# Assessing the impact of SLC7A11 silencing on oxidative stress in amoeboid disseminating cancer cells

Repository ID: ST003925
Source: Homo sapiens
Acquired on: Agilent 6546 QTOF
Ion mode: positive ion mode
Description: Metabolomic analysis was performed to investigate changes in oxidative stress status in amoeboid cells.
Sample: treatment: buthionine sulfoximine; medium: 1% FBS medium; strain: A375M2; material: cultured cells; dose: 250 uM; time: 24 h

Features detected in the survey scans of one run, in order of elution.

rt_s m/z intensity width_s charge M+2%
449 610.807 9.5e3 7 - -
449 389.975 9.3e3 5 - -
449 200.075 9.2e3 8 - -
449 352.016 8.9e3 6 - -
449 383.960 8.6e3 5 - -
449 308.064 8.5e3 5 - -
449 170.048 8.5e3 5 - -
449 456.826 8.4e3 7 - -
449 543.956 7.8e3 5 - -
449 285.165 6.8e3 4 - -
449 354.006 5.9e3 7 - -
449 594.840 5.6e3 15 - -
449 220.944 5.5e3 17 - -
449 654.767 5.3e3 6 - -
449 462.843 5.1e3 8 - -
450 338.095 2.2e4 6 - -
450 301.143 2.2e4 5 - -
450 216.053 1.9e4 5 - -
450 160.060 1.5e4 7 - -
450 371.202 1.2e4 5 1 -
450 332.023 1.0e4 7 - -
450 134.044 8.4e3 6 - -
450 388.059 8.1e3 5 - -
450 632.789 7.5e3 8 - -
450 432.236 7.2e3 4 - -
450 159.076 7.1e3 8 - -
450 463.117 6.5e3 4 - -
450 521.975 6.1e3 6 - -
450 323.125 5.0e3 4 - -
451 366.077 1.4e4 12 - -
451 418.879 1.1e4 12 - -
451 370.127 8.4e3 4 - -
451 394.851 5.7e3 8 - -
452 182.057 2.4e4 9 - -
452 396.895 1.3e4 51 - -
452 283.068 9.9e3 7 - -
452 279.105 8.6e3 9 - -
452 114.091 7.6e3 7 - -
452 508.001 6.5e3 8 - -
453 239.101 2.4e4 11 1 -
453 259.091 2.2e4 6 - -
453 278.146 1.8e4 4 - -
453 285.105 1.2e4 7 - -
453 257.123 9.5e3 11 - -
453 214.070 9.0e3 6 - -
453 473.001 6.4e3 7 - -
453 502.986 6.4e3 12 - -
453 229.117 5.4e3 17 - -
453 549.146 5.3e3 6 - -
454 213.086 3.0e4 6 1 -
454 304.149 2.8e4 6 - -
454 169.097 2.6e4 7 - -
454 195.076 2.3e4 6 1 -
454 173.078 1.6e4 5 - -
454 287.123 9.3e3 5 - -
454 445.036 7.8e3 8 - -
454 678.948 7.2e3 7 - -
454 305.147 7.1e3 6 - -
454 172.060 6.5e3 7 - -
454 158.081 6.3e3 14 - -
454 318.964 5.8e3 15 - -
454 172.096 5.4e3 6 - -
455 281.073 2.3e4 7 - -
455 481.003 1.7e4 8 - -
455 259.128 1.7e4 7 - -
455 656.966 1.2e4 8 - -
455 496.970 1.1e4 8 - -
455 527.164 1.0e4 8 - -
455 511.196 8.8e3 6 1 -
455 194.101 6.7e3 6 - -
455 442.239 6.1e3 6 - -
455 180.063 6.0e3 6 - -
455 832.927 5.8e3 7 - -
455 848.896 5.7e3 7 - -
455 572.858 5.6e3 32 - -
455 150.054 5.6e3 5 - -
455 223.068 5.5e3 6 - -
455 421.075 5.4e3 6 - -
455 135.970 5.4e3 7 - -
455 242.099 5.1e3 12 - -
456 231.133 3.4e4 6 1 -
456 634.985 3.2e4 7 1 -
456 139.086 2.5e4 8 - -
456 153.065 2.1e4 9 - -
456 703.127 2.0e4 6 1 -
456 249.083 2.0e4 8 1 -
456 190.070 1.8e4 6 - -
456 439.112 1.6e4 6 1 -
456 443.045 1.6e4 8 1 26
456 401.008 1.4e4 7 - -
456 414.996 1.3e4 7 - -
456 566.843 1.2e4 88 - -
456 144.065 1.0e4 6 - -
456 725.101 9.8e3 5 - -
456 237.120 9.7e3 6 - -
456 672.932 8.9e3 8 - -
456 465.036 8.5e3 8 - -
456 262.164 8.3e3 5 - -
456 483.138 7.8e3 6 - -
456 771.270 7.4e3 5 1 -
456 533.178 7.3e3 7 - -
456 917.039 6.5e3 5 - -
456 741.073 6.3e3 7 - -
456 423.134 6.3e3 5 - -
456 197.088 5.9e3 5 - -
456 352.933 5.9e3 12 - -
456 111.091 5.8e3 9 - -
456 901.063 5.4e3 4 - -
456 467.015 5.3e3 8 - -
456 399.019 5.3e3 6 - -
456 281.110 5.2e3 6 - -
457 239.033 1.9e4 9 - -
457 269.109 1.4e4 10 - -
457 374.914 1.4e4 26 - -
457 146.081 1.1e4 6 - -
457 182.109 1.1e4 7 - -
457 285.038 9.0e3 8 - -
457 159.064 8.7e3 6 - -
457 137.070 7.1e3 5 - -
457 620.996 6.5e3 7 - -
458 186.075 2.2e4 6 - -
458 555.160 1.7e4 6 - -
458 731.121 1.5e4 5 - -
458 101.071 8.2e3 11 - -
458 274.122 6.8e3 9 - -
458 753.099 6.3e3 6 - -
458 511.133 5.6e3 4 - -
458 769.069 5.1e3 6 - -
458 945.032 5.1e3 6 - -
459 113.005 3.1e4 6 - -
459 127.062 2.0e4 9 - -
459 136.038 8.7e3 7 - -
459 125.071 7.9e3 8 - -
459 143.089 6.3e3 8 - -
459 138.053 5.5e3 9 - -
459 168.064 5.0e3 13 - -
460 311.054 3.0e4 7 1 -
460 376.147 2.7e4 5 1 -
460 662.980 2.6e4 7 1 -
460 142.086 2.5e4 6 - -
460 759.116 2.1e4 6 1 -
460 153.102 1.9e4 10 - -
460 471.040 1.7e4 6 1 -
460 493.033 1.5e4 7 - -
460 567.183 1.5e4 5 - -
460 473.029 1.3e4 7 - -
460 535.197 1.2e4 6 1 -
460 354.164 1.0e4 5 - -
460 781.097 9.6e3 6 - -
460 557.179 9.1e3 5 - -
460 108.044 8.2e3 7 - -
460 174.075 8.0e3 8 - -
460 301.081 7.5e3 5 - -
460 551.164 7.4e3 5 - -
460 525.190 7.0e3 5 - -
460 797.063 6.8e3 5 - -
460 668.996 6.7e3 6 - -
460 973.028 5.8e3 6 - -
460 401.201 5.4e3 7 - -
460 957.064 5.3e3 5 - -
461 285.081 3.4e4 7 1 -
461 455.027 1.3e4 6 - -
461 256.112 1.1e4 8 - -
461 279.099 1.0e4 6 - -
461 279.071 9.9e3 6 - -
461 249.054 9.4e3 6 - -
461 589.170 7.2e3 5 - -
461 727.127 6.3e3 4 - -
461 648.990 5.3e3 8 - -
462 169.133 3.1e4 7 1 -
462 860.921 5.5e3 15 - -
462 262.115 5.5e3 4 - -
463 124.075 3.3e4 6 1 -
463 155.117 3.1e4 6 - -
463 271.212 1.2e4 7 - -
463 418.241 9.6e3 4 - -
463 113.070 7.7e3 8 - -
463 379.233 6.9e3 6 - -
463 324.114 5.3e3 5 - -
464 122.096 2.7e4 6 - -
464 158.044 9.2e3 4 - -
464 233.098 7.4e3 5 - -
464 158.969 6.7e3 5 - -
464 604.790 6.4e3 73 - -
465 160.075 1.6e4 4 - -
465 485.356 1.5e4 4 - -
465 214.927 1.4e4 27 - -
465 148.060 1.1e4 5 - -
465 284.122 5.4e3 5 - -
466 352.110 2.3e4 6 1 -
466 231.133 2.1e4 5 - -
466 199.143 2.0e4 5 - -
466 460.983 1.1e4 5 - -
466 285.020 8.9e3 8 - -
466 291.038 8.7e3 7 - -
466 385.217 5.6e3 5 - -
466 482.964 5.1e3 7 - -
467 305.133 3.2e4 5 1 -
467 300.154 1.4e4 4 - -
467 232.081 1.4e4 5 - -
